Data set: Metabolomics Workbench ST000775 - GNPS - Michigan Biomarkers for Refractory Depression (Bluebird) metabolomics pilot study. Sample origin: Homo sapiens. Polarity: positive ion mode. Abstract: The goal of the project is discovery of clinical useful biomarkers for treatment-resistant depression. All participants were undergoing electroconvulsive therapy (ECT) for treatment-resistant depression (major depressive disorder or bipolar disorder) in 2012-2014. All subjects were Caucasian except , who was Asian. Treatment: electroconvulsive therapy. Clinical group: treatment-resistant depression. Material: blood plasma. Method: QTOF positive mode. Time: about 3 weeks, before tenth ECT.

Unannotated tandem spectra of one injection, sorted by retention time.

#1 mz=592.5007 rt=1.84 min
strong at m/z 279.2335	532.3360	557.4538.
medium at m/z 277.2156	398.2375	534.3488	539.4457	575.4648.
weak at m/z 137.1322	297.2322	436.1780	447.3525	461.3701	463.3813	473.2636	533.2731	533.3568	574.4528.

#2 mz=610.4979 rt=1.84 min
strong at m/z 557.4601	575.4667	593.4777.
medium at m/z 184.0741	279.2329	523.3708	610.4927.
weak at m/z 277.2147	295.2267	389.3545	401.3308	403.3643	435.3495	463.3484	475.3792	522.3735	523.3468	539.4542.

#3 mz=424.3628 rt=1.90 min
strong at m/z 407.3404	424.3585.
medium at m/z 133.0890	177.1101	239.1485	304.2212	406.3402.
weak at m/z 71.0880	89.0598	149.0240	257.2537	303.2322	323.1878	350.2726	364.1951	364.2501	407.2459	407.2929.

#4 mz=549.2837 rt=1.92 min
strong at m/z 549.2853.
medium at m/z 59.0623	491.1306.
weak at m/z 183.0439	184.0726	185.0792	195.0365	229.0042	260.1494	319.1844	427.0327	435.1693	449.1143	489.3015	489.3180	493.2194	531.3842	547.5441.

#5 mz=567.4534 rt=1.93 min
strong at m/z 325.2057	480.3503	507.2835	507.3304	507.3603	509.2991	522.3478	550.4708	567.4523.
medium at m/z 59.0630	291.1682	319.1941	325.2301	373.2078	401.2346	429.2843	508.2453	531.4437.

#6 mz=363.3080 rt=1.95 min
strong at m/z 303.2194.
medium at m/z 321.2288	346.0147.
weak at m/z 59.0608	116.9724	149.0266	195.0414	242.9874	251.0329	251.0530	251.0736	286.2208	302.0236	302.2690	304.2105.

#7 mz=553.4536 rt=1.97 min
strong at m/z 553.4601.
medium at m/z 59.0629	195.0381	359.3719	493.2907	499.3802.
weak at m/z 327.3078	536.4044.

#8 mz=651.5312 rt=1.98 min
strong at m/z 651.5299.
medium at m/z 59.0626.
weak at m/z 184.0735	348.2913	371.2558	457.3169	468.1524	485.2808	510.3489	531.2832	533.3346	578.2632	589.2806	592.3577	593.3852	593.4918	616.4973	633.3817.

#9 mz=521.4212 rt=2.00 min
strong at m/z 401.1982	521.4224.
medium at m/z 461.2012	503.4059.
weak at m/z 104.1062	184.0756	195.0361	213.0502	259.0093	279.2275	383.3008	405.3706	465.1676	465.1881	467.3853	477.2267	485.4008	510.3462.

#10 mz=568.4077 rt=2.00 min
strong at m/z 510.3551.
medium at m/z 184.0734	568.4084.
weak at m/z 492.3441.

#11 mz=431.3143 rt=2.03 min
strong at m/z 431.3104.
medium at m/z 195.0353	237.0827.
weak at m/z 114.9517	116.9651	371.2145	413.3081	413.3433.

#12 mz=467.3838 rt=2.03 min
strong at m/z 59.0633	467.3800.
medium at m/z 369.2039	404.3504	432.3553	450.3673.
weak at m/z 145.1080	148.1267	195.0376	273.0100	280.2418	390.3448	408.2553	414.3224	414.3439	414.3629	426.1391	449.3484.

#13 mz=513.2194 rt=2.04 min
strong at m/z 184.0723	457.1520	513.2229.
medium at m/z 104.1082	185.0773	186.0758	495.3563.
weak at m/z 86.0973	124.9988	232.9828	250.9892	319.1842	432.3849	460.3791	478.3971	496.3964	510.3563	511.7143.

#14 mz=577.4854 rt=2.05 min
strong at m/z 184.0748	559.4660	560.3840.
medium at m/z 59.0641	104.1062	121.1057	125.1041	165.1252	195.0454	328.2620	463.3651	478.1949	478.2196	517.2090	517.3599	523.4545	559.3387	559.4856.

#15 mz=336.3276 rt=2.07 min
strong at m/z 195.0323	237.0782	319.2897	336.3268.
medium at m/z 116.9682	151.0989	177.0309	220.0809	301.1651.
weak at m/z 55.0568	71.0876	89.0580	123.0926	133.1003	203.1771	219.2131	277.0422	301.2889.

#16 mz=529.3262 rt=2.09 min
strong at m/z 529.3293.
medium at m/z 335.2222.
weak at m/z 104.1067	162.9468	195.0303	335.1149	335.1328	445.1939	471.3083	473.1273	489.2107	492.2693	492.3118	492.3352	492.3557	499.7775	510.3488	512.4009.

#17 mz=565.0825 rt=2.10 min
strong at m/z 371.0532.
medium at m/z 195.0362	329.0096.
weak at m/z 116.9695	310.9951	565.0867.

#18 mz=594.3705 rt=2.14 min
strong at m/z 594.3771.
medium at m/z 184.0735	559.4678.
weak at m/z 73.0660	125.0013	145.1220	279.2315	289.2372	443.3918	478.1242	478.3403	497.0806	512.2032	541.4535	541.4751	576.4667	577.4692.

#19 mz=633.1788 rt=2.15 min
strong at m/z 616.1766	633.1801.
medium at m/z 498.1505	571.1749.
weak at m/z 555.1424	557.1660.

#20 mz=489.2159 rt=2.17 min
strong at m/z 321.0286	377.0910	433.1514	489.2141.
medium at m/z 147.0208.
weak at m/z 175.0152	241.0628.

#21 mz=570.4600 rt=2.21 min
strong at m/z 570.4553.
medium at m/z 371.2294	455.1467	511.1971.
weak at m/z 89.0600	133.0876	177.1140	221.1496	445.0366	455.1259	499.4132	511.2707	512.2012	517.4306	535.3818	553.4178	553.4423	553.4664.

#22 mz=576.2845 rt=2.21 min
strong at m/z 576.2847.
medium at m/z 88.0771	433.1536.
weak at m/z 321.0327	377.0930	489.2138	520.2052	531.2631.

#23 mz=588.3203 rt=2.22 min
strong at m/z 433.1526	588.3219.
medium at m/z 100.1125.
weak at m/z 244.9981	321.0294	377.0948.

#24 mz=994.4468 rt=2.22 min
strong at m/z 489.2155.
medium at m/z 377.0915	433.1531	506.2415	994.4510.
weak at m/z 865.3091	921.3703	977.4394.

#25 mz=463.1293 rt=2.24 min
strong at m/z 195.0366	207.0296	223.0619	281.0487	297.0854	345.2148	355.0687	403.1737	445.3738	463.1306.
medium at m/z 267.0057	343.1415	383.3139	427.3360	430.1015	444.3938	445.3404	446.3029.

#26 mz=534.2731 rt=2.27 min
strong at m/z 433.1534	534.2756.
medium at m/z 244.9987	321.0307	377.0886.
weak at m/z 397.0446	439.1330	474.2472	474.2659	475.2631	475.2838	517.2332	517.2496	517.3881.

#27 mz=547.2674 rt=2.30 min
strong at m/z 547.2660.
medium at m/z 59.0630	342.3063	427.0123	488.2846.
weak at m/z 146.9820	232.9877	324.9088	341.3002	433.3323	445.0229	487.0389	487.2853	487.3220	489.2124	489.2274	529.4163	545.6358.

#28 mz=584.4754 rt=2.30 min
strong at m/z 584.4708.
medium at m/z 371.2243	513.4195	526.3698	526.3923	549.4468	567.4709.
weak at m/z 177.1051	251.1962	277.2304	495.4070	503.4542	525.3790	526.1758	531.4281	531.4567	567.4142	567.4353.

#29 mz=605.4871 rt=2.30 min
strong at m/z 411.0492	605.4836.
medium at m/z 59.0636	217.0164	217.0355	511.2106	547.3602	587.4271.
weak at m/z 195.0492	342.3121	411.0720	485.1405	485.2829	546.3350	547.3440	547.4208	567.4225	588.4113.

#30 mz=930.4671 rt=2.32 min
strong at m/z 616.1752.
medium at m/z 674.2303	930.4620.

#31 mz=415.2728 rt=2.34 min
strong at m/z 295.1937.
medium at m/z 313.2053	355.2155.

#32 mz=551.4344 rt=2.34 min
strong at m/z 295.1943	551.4346.
medium at m/z 313.2051.
weak at m/z 59.0643	431.1967	491.2260.

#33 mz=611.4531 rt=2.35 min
strong at m/z 295.1949	551.4382.
medium at m/z 313.2061	355.2259	558.4544	576.4688	594.4841.
weak at m/z 279.2308	280.2367	404.3644	489.2322	491.2358	551.2636	569.4476	569.4776.

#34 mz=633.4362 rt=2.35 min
strong at m/z 573.4160	616.1776.
medium at m/z 377.1971.
weak at m/z 453.1836	498.1624	513.2062	545.1561	556.1616	557.1658	560.1497	571.1761	573.3397	591.4230	616.5261.

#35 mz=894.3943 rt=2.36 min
strong at m/z 638.1567	894.3942.
medium at m/z 656.1682.
weak at m/z 521.1420	594.1662.

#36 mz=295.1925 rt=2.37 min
strong at m/z 295.1955.
medium at m/z 116.9678	195.0368	237.0827.
weak at m/z 56.9657	110.9807	117.9727	134.9778	152.9904	195.0587	196.0433	222.1146	277.2131.

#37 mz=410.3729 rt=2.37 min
strong at m/z 149.0238.
medium at m/z 167.0314	261.1479	279.1591	393.2244	410.3673.
weak at m/z 57.0741	59.0620	71.0888	113.1306	115.0756	393.2794	393.3326.

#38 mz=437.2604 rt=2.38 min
strong at m/z 377.1970.
medium at m/z 59.0633	256.9620	295.1960	313.2042	355.2128	395.2126	437.2604.
weak at m/z 274.9777	336.2146	355.2206	377.2396	395.2008	419.3605.

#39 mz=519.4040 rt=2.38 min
strong at m/z 519.4016.
medium at m/z 459.1968	459.2179.
weak at m/z 104.9960	195.0390	239.1604	295.1972	301.2043	355.2381	378.0831	378.1024	433.1716	459.1747	460.2473	484.3857	501.3878	502.2287	502.2483.

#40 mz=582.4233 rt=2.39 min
strong at m/z 524.3715.
medium at m/z 184.0744	582.4253.
weak at m/z 506.3609.

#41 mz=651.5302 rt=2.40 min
strong at m/z 184.0737	651.5278.
medium at m/z 185.0739	547.2664.
weak at m/z 59.0621	86.0958	104.1078	195.0361	313.3014	457.3029	457.3407	489.2092	531.2748	566.3330	593.4805	598.4545	615.1718.

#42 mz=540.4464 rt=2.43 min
strong at m/z 327.2043	487.4186	505.4081	505.4301	505.4507	523.4161	523.4359	523.4532.
medium at m/z 133.0857	195.0398	407.4008	451.4291	469.3985	469.4196	480.2104	487.3978	522.4038	523.3923.

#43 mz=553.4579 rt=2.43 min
strong at m/z 553.4608.
medium at m/z 59.0616.
weak at m/z 104.1066	195.0344	497.3477	536.3208.

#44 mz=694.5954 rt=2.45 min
strong at m/z 579.5314.
medium at m/z 634.4437	694.5972.
weak at m/z 100.1132	184.0730	217.0165	411.0484	636.4181	636.4525.

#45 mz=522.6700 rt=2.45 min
strong at m/z 184.0735	504.3422.
medium at m/z 86.0976	104.1083	328.3161	504.4080.
weak at m/z 100.1164	238.9969	339.2873	505.4171.

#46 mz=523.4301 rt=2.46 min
strong at m/z 403.2132.
medium at m/z 184.0724	463.2228	505.4272	523.4276.
weak at m/z 124.9979	173.1320	185.0832	239.0063	321.2113	329.3219	339.2691	407.3999	421.1953	463.2532	506.3478.

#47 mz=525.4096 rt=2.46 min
strong at m/z 184.0743	507.3640.
medium at m/z 104.1085	185.0771.
weak at m/z 86.0982	105.1120	125.0009	342.3101	523.6974.

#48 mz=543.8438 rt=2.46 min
strong at m/z 543.8458.
medium at m/z 104.1072	506.3588.
weak at m/z 162.9513	184.0762	296.0616	341.3080	342.3174	459.2209	459.2382	472.4323	503.2432	504.2746	506.2954	507.3695	513.8320	514.3108	533.3252.

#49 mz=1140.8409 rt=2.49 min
strong at m/z 546.3525	1140.8396.
weak at m/z 487.2810.

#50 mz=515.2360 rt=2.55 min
strong at m/z 515.2402.
medium at m/z 232.9845.
weak at m/z 116.9821	146.8686	148.8897	217.0150	233.0155	247.1585	250.9922	265.1821	291.1906	321.2309	395.1147	413.1382	444.3807	462.4086	498.3476	498.4224.

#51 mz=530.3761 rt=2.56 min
strong at m/z 530.3812.
medium at m/z 471.3061.
weak at m/z 104.1050	161.0151	195.0383	336.2127	341.3111	427.2805	477.4190	478.3029.

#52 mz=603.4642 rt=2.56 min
strong at m/z 321.2113	603.4662.
medium at m/z 339.2202.

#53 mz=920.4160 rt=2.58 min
strong at m/z 638.1573	920.4107.
medium at m/z 594.1649	656.1685.
weak at m/z 521.1444.

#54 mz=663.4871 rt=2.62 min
strong at m/z 321.2108	603.4672.
medium at m/z 339.2206	381.2390.
weak at m/z 184.0727.

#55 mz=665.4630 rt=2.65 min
strong at m/z 100.1130	471.3523	525.1820	581.2422	637.3063.
medium at m/z 184.0736	393.0862	446.1607	471.3064	561.2421	582.2242	638.3117	638.3311.
weak at m/z 321.2096	322.2095	447.1729	605.3295	605.4323.

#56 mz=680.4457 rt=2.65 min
strong at m/z 680.4442.
medium at m/z 184.0724	663.4492.
weak at m/z 495.2685	551.3198	607.3824	607.4086	620.1609	620.1874	620.2209.

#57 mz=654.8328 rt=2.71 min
strong at m/z 581.2419	637.3040	638.3088.
medium at m/z 525.1797	582.2459.
weak at m/z 337.0241	393.0862	469.1175	526.1839.

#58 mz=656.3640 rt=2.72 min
strong at m/z 639.3096.
medium at m/z 582.2454	583.2484.
weak at m/z 526.1843	527.1859	638.3051.

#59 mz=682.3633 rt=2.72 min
strong at m/z 682.3610.
medium at m/z 581.2411	637.3116.
weak at m/z 393.0869	525.1490	525.1727	525.1909	584.2682	665.4448	680.1566.

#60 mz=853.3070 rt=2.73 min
strong at m/z 659.2837	853.3112.
medium at m/z 217.0193.
weak at m/z 616.1638	638.3047	654.3379	735.2927	793.2416.

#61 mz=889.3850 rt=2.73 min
strong at m/z 253.0892.
medium at m/z 195.0368	695.3559	889.3832.
weak at m/z 59.0634.

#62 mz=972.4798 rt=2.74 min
strong at m/z 637.3045.
medium at m/z 581.2401	654.3285	972.4831.
weak at m/z 638.3104.

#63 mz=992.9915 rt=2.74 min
strong at m/z 637.3052	695.3594.
medium at m/z 581.2360	654.3246.
weak at m/z 638.3125	659.2886	993.0035.

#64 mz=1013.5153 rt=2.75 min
strong at m/z 637.3043	736.4101.
medium at m/z 581.2438	654.3318	974.9283	1013.5248.
weak at m/z 659.2927	695.3588	893.2489	893.2881.

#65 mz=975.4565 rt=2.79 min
strong at m/z 637.3042	638.3068	659.2872	975.4619.
medium at m/z 581.2441	654.3314	660.2896.
weak at m/z 525.1746	582.2465	655.3309.

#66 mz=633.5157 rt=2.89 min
strong at m/z 616.1762	633.5181.
medium at m/z 59.0630	498.1476	571.1821.
weak at m/z 353.2032	556.1501	557.1650	560.1491.

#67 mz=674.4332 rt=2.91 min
strong at m/z 614.1805	616.1758	674.4358.
medium at m/z 184.0736	433.1543.
weak at m/z 377.0912	555.1644	557.1636	614.4130.

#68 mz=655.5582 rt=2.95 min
strong at m/z 638.3067.
medium at m/z 582.2462	655.5620.
weak at m/z 59.0618	444.3459	526.1821	581.2451.

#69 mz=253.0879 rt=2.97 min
strong at m/z 116.9683	195.0365.
medium at m/z 59.0628	253.0908.
weak at m/z 134.9800.

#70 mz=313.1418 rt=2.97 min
strong at m/z 91.0557	149.0240.
medium at m/z 205.0795	252.9324.
weak at m/z 59.0624	109.0988	119.0866	257.1821	296.1995.

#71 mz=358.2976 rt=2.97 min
strong at m/z 256.9651	341.0952	358.2951.
weak at m/z 87.0473	98.9753	152.0623	229.0437	265.0579	274.9781	297.9930	298.2747.

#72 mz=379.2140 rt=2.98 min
strong at m/z 214.9537.
medium at m/z 98.9745	149.0210	172.9430	195.0353	196.9433	217.0145	256.8869	256.9749	258.9706	279.0931	280.0916	280.1084.
weak at m/z 101.0616	154.9306	275.0177	318.9622	379.2177.

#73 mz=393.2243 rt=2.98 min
strong at m/z 376.2579.
medium at m/z 149.0215.
weak at m/z 275.1731	302.1844.

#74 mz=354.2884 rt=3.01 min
strong at m/z 103.0748	354.2858.
medium at m/z 59.0534	148.8829	175.1347	319.2760.
weak at m/z 100.1208	101.0930	163.1270	294.0170	319.2478	319.2932.
